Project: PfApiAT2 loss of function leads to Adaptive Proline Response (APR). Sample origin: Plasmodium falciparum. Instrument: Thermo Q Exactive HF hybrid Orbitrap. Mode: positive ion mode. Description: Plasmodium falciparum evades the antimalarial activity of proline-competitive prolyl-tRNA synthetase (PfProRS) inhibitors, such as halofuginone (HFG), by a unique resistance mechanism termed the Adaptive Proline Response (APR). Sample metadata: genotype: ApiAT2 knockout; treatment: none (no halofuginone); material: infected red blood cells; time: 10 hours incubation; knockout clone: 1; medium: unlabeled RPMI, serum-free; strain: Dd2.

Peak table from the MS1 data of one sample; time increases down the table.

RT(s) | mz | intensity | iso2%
294 | 122.097 | 1.1e6 | -
294 | 98.512 | 8.3e5 | -
294 | 104.107 | 5.0e5 | -
294 | 110.035 | 3.6e5 | -
294 | 172.956 | 3.6e5 | -
294 | 131.930 | 2.7e5 | -
294 | 165.113 | 8.3e5 | -
294 | 146.154 | 6.8e5 | -
295 | 124.087 | 1.4e6 | -
295 | 159.027 | 4.5e5 | -
295 | 138.042 | 2.3e6 | -
295 | 119.035 | 4.4e5 | -
295 | 189.087 | 3.1e5 | -
295 | 175.071 | 9.6e5 | -
295 | 760.583 | 4.9e5 | -
296 | 147.076 | 3.1e5 | -
296 | 173.021 | 3.3e5 | -
296 | 742.537 | 3.0e5 | -
296 | 690.504 | 2.6e5 | -
296 | 339.288 | 2.3e6 | 4
296 | 629.490 | 6.8e5 | 42
296 | 337.273 | 6.5e5 | -
296 | 580.528 | 6.1e5 | -
296 | 313.273 | 5.7e5 | -
296 | 655.507 | 5.5e5 | 33
296 | 98.984 | 3.0e5 | -
296 | 282.279 | 2.9e5 | -
296 | 547.471 | 2.7e5 | -
296 | 790.557 | 3.2e6 | -
296 | 597.487 | 2.5e6 | -
296 | 749.530 | 2.3e6 | 12
296 | 591.534 | 2.2e6 | 12
296 | 773.530 | 1.8e6 | -
296 | 563.502 | 1.6e6 | 9
296 | 771.514 | 1.5e6 | -
296 | 797.530 | 1.4e6 | -
296 | 762.526 | 6.3e5 | -
296 | 649.517 | 4.5e5 | -
296 | 493.292 | 4.0e5 | -
296 | 617.549 | 3.7e5 | -
296 | 615.534 | 3.2e5 | -
296 | 793.498 | 3.0e5 | -
296 | 561.486 | 2.6e5 | -
296 | 611.501 | 2.6e5 | -
297 | 766.557 | 3.5e6 | 11
297 | 775.546 | 2.5e6 | -
297 | 549.488 | 2.3e6 | 8
297 | 651.533 | 2.2e6 | -
297 | 623.502 | 2.1e6 | -
297 | 589.518 | 2.0e6 | -
297 | 653.549 | 1.8e6 | 16
297 | 629.548 | 9.2e5 | 17
297 | 795.514 | 7.1e5 | -
297 | 769.499 | 6.7e5 | -
297 | 799.545 | 6.4e5 | -
297 | 587.503 | 6.3e5 | -
297 | 475.281 | 3.7e5 | -
297 | 214.081 | 3.4e5 | -
297 | 718.536 | 2.7e5 | -
297 | 788.542 | 1.6e6 | -
297 | 764.542 | 1.6e6 | -
297 | 747.516 | 1.2e6 | -
297 | 786.526 | 4.3e5 | -
297 | 621.487 | 3.8e5 | -
297 | 613.517 | 3.2e5 | -
297 | 595.472 | 2.6e5 | -
297 | 778.561 | 5.2e5 | -
297 | 745.501 | 4.0e5 | -
298 | 669.179 | 1.6e6 | 33
299 | 137.041 | 5.2e5 | -
299 | 98.512 | 8.2e5 | -
299 | 110.020 | 5.5e5 | -
299 | 182.103 | 1.2e6 | -
300 | 752.213 | 4.7e5 | -
300 | 159.027 | 3.5e5 | -
300 | 167.154 | 4.2e5 | -
300 | 137.041 | 4.2e5 | -
300 | 139.123 | 2.7e5 | -
300 | 102.128 | 3.6e6 | -
300 | 614.180 | 2.3e6 | -
300 | 124.087 | 1.3e6 | -
301 | 107.070 | 2.8e5 | -
301 | 98.512 | 1.2e6 | -
301 | 113.964 | 4.6e5 | -
301 | 721.229 | 4.6e5 | -
301 | 701.212 | 2.6e5 | -
302 | 108.081 | 9.7e5 | -
302 | 725.241 | 5.2e5 | 40
302 | 711.200 | 1.5e6 | 37
302 | 269.087 | 6.6e5 | -
302 | 652.152 | 5.4e5 | -
302 | 695.214 | 5.2e5 | -
302 | 77.467 | 3.3e5 | -
302 | 75.100 | 8.6e5 | -
303 | 124.087 | 1.4e6 | -
304 | 466.175 | 5.3e5 | -
304 | 549.488 | 3.6e5 | -
304 | 449.148 | 6.7e5 | -
304 | 131.930 | 5.7e5 | -
304 | 144.982 | 3.4e5 | -
304 | 104.107 | 5.4e5 | -
304 | 184.985 | 2.8e5 | -
305 | 102.128 | 3.4e6 | -
305 | 130.159 | 1.1e6 | -
305 | 674.134 | 3.6e5 | -
305 | 223.988 | 3.9e5 | -
305 | 143.154 | 3.7e5 | -
305 | 100.112 | 3.2e5 | -
305 | 285.334 | 2.8e5 | -
305 | 145.170 | 2.7e5 | -
306 | 182.985 | 1.8e6 | -
306 | 123.081 | 3.5e5 | -
306 | 172.956 | 8.2e5 | -
306 | 171.185 | 3.5e5 | -
307 | 284.331 | 1.4e6 | -
307 | 338.341 | 2.9e5 | -
307 | 174.953 | 2.7e5 | -
308 | 75.100 | 7.5e5 | -
308 | 141.958 | 1.4e6 | -
308 | 268.103 | 9.1e5 | -
308 | 98.512 | 4.5e5 | -
308 | 146.081 | 2.5e5 | -
308 | 118.065 | 7.6e5 | -
308 | 214.085 | 6.2e5 | -
309 | 124.087 | 1.5e6 | -
309 | 483.376 | 4.2e5 | -
309 | 75.100 | 7.4e5 | -
309 | 231.143 | 2.6e5 | -
311 | 102.128 | 2.4e6 | -
311 | 586.299 | 4.7e5 | -
311 | 98.512 | 3.4e5 | -
312 | 83.060 | 2.7e5 | -
312 | 125.071 | 2.6e5 | -
313 | 141.958 | 1.4e6 | -
313 | 159.969 | 5.9e5 | -
313 | 123.081 | 2.6e5 | -
314 | 283.175 | 7.7e5 | -
315 | 300.201 | 7.9e5 | -
315 | 108.081 | 1.2e6 | -
315 | 124.087 | 1.9e6 | -
316 | 328.232 | 3.0e5 | -
316 | 305.156 | 3.8e5 | -
318 | 124.087 | 2.1e6 | -
318 | 230.140 | 1.9e6 | -
318 | 102.128 | 1.9e6 | -
318 | 165.113 | 9.5e5 | -
318 | 505.389 | 6.2e5 | -
319 | 651.144 | 4.0e5 | -
320 | 150.055 | 3.3e5 | -
321 | 124.087 | 2.1e6 | -
322 | 343.146 | 3.7e5 | -
322 | 491.373 | 2.5e5 | -
322 | 495.308 | 2.8e6 | 5
322 | 513.318 | 2.2e6 | 5
322 | 341.304 | 1.6e6 | 3
322 | 477.297 | 1.4e6 | 5
323 | 535.300 | 5.9e5 | -
323 | 511.302 | 1.4e6 | -
323 | 475.281 | 1.0e6 | -
323 | 533.285 | 3.5e5 | -
324 | 152.056 | 1.9e6 | -
324 | 493.292 | 1.6e6 | -
324 | 102.128 | 1.4e6 | -
324 | 339.288 | 9.1e5 | -
324 | 306.080 | 3.7e5 | -
324 | 124.087 | 2.2e6 | -
324 | 550.628 | 3.8e5 | 9
324 | 712.203 | 2.9e5 | -
325 | 284.098 | 1.6e6 | -
325 | 163.133 | 1.5e6 | -
325 | 313.273 | 8.2e5 | -
325 | 467.276 | 1.5e6 | 4
325 | 485.287 | 1.1e6 | 4
326 | 449.265 | 8.2e5 | 5
326 | 152.056 | 3.7e6 | -
326 | 118.065 | 7.6e5 | -
326 | 721.229 | 5.3e5 | 13
327 | 774.541 | 2.3e6 | -
327 | 527.402 | 4.9e5 | -
328 | 83.728 | 2.5e5 | -
328 | 83.616 | 6.1e5 | -
328 | 83.392 | 3.0e5 | -
328 | 748.525 | 2.8e6 | -
329 | 738.541 | 4.2e5 | -
329 | 788.520 | 4.1e5 | -
329 | 790.536 | 1.6e6 | -
330 | 85.393 | 3.4e5 | -
330 | 88.284 | 2.8e5 | -
331 | 153.060 | 1.1e6 | -
331 | 85.393 | 6.0e5 | -
331 | 722.510 | 3.3e5 | -
331 | 85.505 | 2.6e5 | -
331 | 765.524 | 2.9e6 | -
331 | 85.168 | 3.1e5 | -
331 | 82.279 | 3.4e5 | -
332 | 85.170 | 6.7e5 | -
332 | 728.557 | 4.8e5 | -
332 | 153.053 | 3.7e5 | -
332 | 85.281 | 2.9e5 | -
332 | 84.946 | 2.7e5 | -
332 | 730.572 | 2.6e5 | -
332 | 754.534 | 7.9e5 | -
332 | 780.550 | 5.2e5 | -
332 | 211.105 | 5.2e5 | -
332 | 753.523 | 3.1e5 | -
332 | 74.096 | 2.8e6 | -
332 | 762.504 | 4.8e5 | -
332 | 124.087 | 8.7e5 | -
333 | 770.563 | 2.5e6 | 14
333 | 174.038 | 7.6e5 | -
333 | 82.279 | 7.5e5 | -
333 | 752.519 | 6.6e5 | -
333 | 726.537 | 6.5e5 | -
333 | 82.055 | 3.9e5 | -
333 | 82.390 | 3.2e5 | -
333 | 599.503 | 3.0e5 | -
333 | 702.541 | 5.7e5 | 12
333 | 756.549 | 2.5e5 | -
333 | 82.727 | 5.5e5 | -
334 | 82.503 | 4.9e5 | -
334 | 603.534 | 4.5e5 | -
334 | 334.301 | 4.4e5 | -
335 | 136.061 | 1.2e6 | -
335 | 82.503 | 6.2e5 | -
335 | 82.838 | 3.6e5 | -
335 | 82.951 | 3.2e5 | -
335 | 601.518 | 2.5e5 | -
335 | 82.614 | 2.5e5 | -
335 | 74.096 | 1.9e6 | -
335 | 79.835 | 3.0e5 | -
336 | 732.552 | 1.4e6 | 11
336 | 730.536 | 1.1e6 | -
336 | 360.361 | 7.3e5 | -
336 | 728.520 | 5.8e5 | -
336 | 242.284 | 5.3e5 | -
336 | 79.836 | 1.3e6 | -
337 | 79.612 | 6.8e5 | -
337 | 79.835 | 5.7e5 | -
337 | 136.061 | 2.1e6 | -
337 | 577.518 | 1.0e6 | 9
337 | 79.948 | 5.3e5 | -
337 | 712.489 | 4.3e5 | -
338 | 704.521 | 2.1e6 | 12
338 | 79.612 | 9.1e5 | -
338 | 79.388 | 5.4e5 | -
338 | 575.503 | 4.9e5 | -
338 | 79.724 | 3.4e5 | -
338 | 83.576 | 3.1e5 | -
338 | 760.582 | 4.7e5 | -
339 | 702.505 | 7.3e5 | -
339 | 108.081 | 6.8e5 | -
339 | 344.227 | 4.3e5 | -
339 | 549.487 | 2.9e5 | -
339 | 688.489 | 2.1e6 | -
339 | 700.489 | 5.8e5 | -
339 | 76.722 | 3.0e5 | -
340 | 339.288 | 1.7e6 | -
340 | 686.474 | 1.6e6 | -
340 | 676.489 | 4.3e5 | 24
340 | 760.545 | 2.8e5 | -
340 | 535.400 | 3.1e5 | -
340 | 762.560 | 2.8e5 | -
341 | 124.087 | 2.0e6 | -
341 | 662.474 | 7.6e5 | -
341 | 337.273 | 5.0e5 | -
341 | 187.218 | 3.9e5 | -
341 | 384.114 | 6.4e5 | -
341 | 754.535 | 6.2e5 | -
341 | 205.068 | 5.2e5 | -
341 | 614.180 | 3.9e5 | -
341 | 732.515 | 3.8e5 | -
341 | 780.551 | 3.7e5 | -
341 | 137.045 | 3.4e5 | -
341 | 678.175 | 3.3e5 | -
341 | 664.490 | 2.9e5 | -
341 | 627.533 | 2.5e5 | -
341 | 308.219 | 1.2e6 | -
341 | 186.212 | 9.4e5 | -
341 | 784.510 | 8.2e5 | -
341 | 362.341 | 4.2e5 | -
341 | 752.519 | 3.4e5 | -
342 | 721.229 | 3.6e5 | -
342 | 734.530 | 3.2e5 | -
343 | 315.185 | 1.1e6 | -
343 | 758.566 | 6.9e5 | -
343 | 760.582 | 6.0e5 | -
343 | 782.495 | 2.7e5 | -
343 | 788.541 | 3.6e6 | -
343 | 786.526 | 1.8e6 | -
343 | 328.320 | 9.5e5 | -
343 | 756.550 | 7.1e5 | -
343 | 314.304 | 6.4e5 | -
343 | 785.513 | 4.7e5 | -
343 | 736.546 | 2.8e5 | -
343 | 603.533 | 2.7e5 | -
344 | 334.277 | 2.7e5 | -
344 | 790.554 | 8.0e5 | -
344 | 571.428 | 7.1e5 | -
344 | 583.323 | 6.2e5 | -
344 | 298.346 | 1.0e6 | -
344 | 731.540 | 5.5e5 | -
344 | 86.095 | 3.7e5 | -
344 | 758.494 | 2.9e5 | -
345 | 186.205 | 2.8e5 | -
345 | 730.536 | 1.1e6 | -
345 | 83.576 | 6.4e5 | -
345 | 760.510 | 5.7e5 | -
345 | 337.320 | 4.6e5 | -
345 | 314.341 | 3.8e5 | -
345 | 791.598 | 2.7e5 | -
345 | 299.350 | 2.7e5 | -
345 | 350.304 | 6.3e5 | -
345 | 728.520 | 3.6e5 | -
345 | 791.559 | 2.8e5 | -
346 | 256.299 | 5.0e5 | -
346 | 763.528 | 3.7e5 | -
346 | 407.412 | 3.6e6 | 33
346 | 697.209 | 7.2e5 | -
346 | 711.200 | 3.0e5 | -
346 | 372.346 | 3.2e5 | -
346 | 761.513 | 2.6e5 | -
347 | 762.525 | 6.6e5 | -
347 | 704.521 | 4.4e5 | -
347 | 86.096 | 3.8e5 | -
347 | 374.362 | 2.8e5 | -
347 | 615.178 | 2.0e6 | -
347 | 301.292 | 1.4e6 | -
347 | 108.081 | 8.8e5 | -
347 | 359.305 | 2.9e5 | -
347 | 113.964 | 2.8e5 | -
347 | 146.081 | 2.5e5 | -
347 | 348.289 | 1.2e6 | -
347 | 187.219 | 8.6e5 | -
347 | 621.414 | 3.0e5 | -
347 | 118.065 | 9.2e5 | -
348 | 130.159 | 3.7e6 | -
348 | 286.310 | 8.8e5 | -
348 | 555.291 | 4.0e5 | -
348 | 557.412 | 3.6e5 | -
348 | 286.273 | 2.5e5 | -
348 | 270.315 | 1.9e6 | -
348 | 214.079 | 3.0e5 | -
348 | 228.268 | 3.4e6 | -
349 | 340.393 | 1.8e6 | -
349 | 98.512 | 2.9e5 | -
349 | 346.331 | 3.5e5 | -
349 | 327.381 | 2.8e5 | -
349 | 229.271 | 5.3e5 | -
349 | 317.156 | 3.2e5 | -
350 | 124.087 | 2.8e6 | -
350 | 244.263 | 6.1e5 | -
350 | 697.209 | 6.0e5 | -
350 | 330.300 | 5.9e5 | -
350 | 284.318 | 3.3e5 | -
350 | 711.200 | 3.1e5 | -
350 | 104.107 | 3.1e5 | -
350 | 112.051 | 3.0e5 | -
350 | 326.377 | 8.6e5 | -
350 | 356.351 | 9.0e5 | 16
350 | 284.314 | 4.1e5 | -
351 | 124.087 | 3.0e6 | -
351 | 316.320 | 2.3e6 | -
351 | 286.337 | 1.3e6 | -
351 | 636.422 | 2.6e5 | -
351 | 259.282 | 1.6e6 | -
351 | 760.582 | 6.5e5 | -
352 | 593.441 | 7.7e5 | -
352 | 87.055 | 3.3e5 | -
352 | 312.362 | 1.5e6 | -
352 | 562.482 | 3.2e5 | -
352 | 272.294 | 3.0e5 | -
352 | 217.169 | 1.4e6 | -
352 | 303.308 | 3.7e5 | -
352 | 214.100 | 2.6e5 | -
353 | 430.388 | 1.4e6 | -
353 | 331.339 | 1.0e6 | -
354 | 302.305 | 2.1e6 | -
354 | 181.101 | 7.1e5 | -
354 | 210.204 | 3.5e5 | -
354 | 106.065 | 2.7e5 | -
354 | 121.966 | 9.8e5 | -
354 | 209.201 | 2.9e6 | -
354 | 402.393 | 1.3e6 | -
354 | 608.391 | 5.0e5 | -
354 | 697.209 | 4.6e5 | -
355 | 388.253 | 1.2e6 | -
355 | 91.054 | 1.2e6 | -
355 | 187.218 | 9.0e5 | -
355 | 103.956 | 9.0e5 | -
355 | 289.263 | 4.1e5 | -
355 | 393.209 | 4.0e5 | -
355 | 105.954 | 3.6e5 | -
355 | 400.377 | 3.1e5 | -
355 | 428.372 | 2.5e5 | -
355 | 123.964 | 4.7e5 | -
355 | 169.076 | 3.6e5 | -
356 | 459.488 | 6.5e5 | -
356 | 353.935 | 4.8e5 | -
356 | 579.425 | 3.7e5 | -
356 | 186.512 | 2.8e5 | -
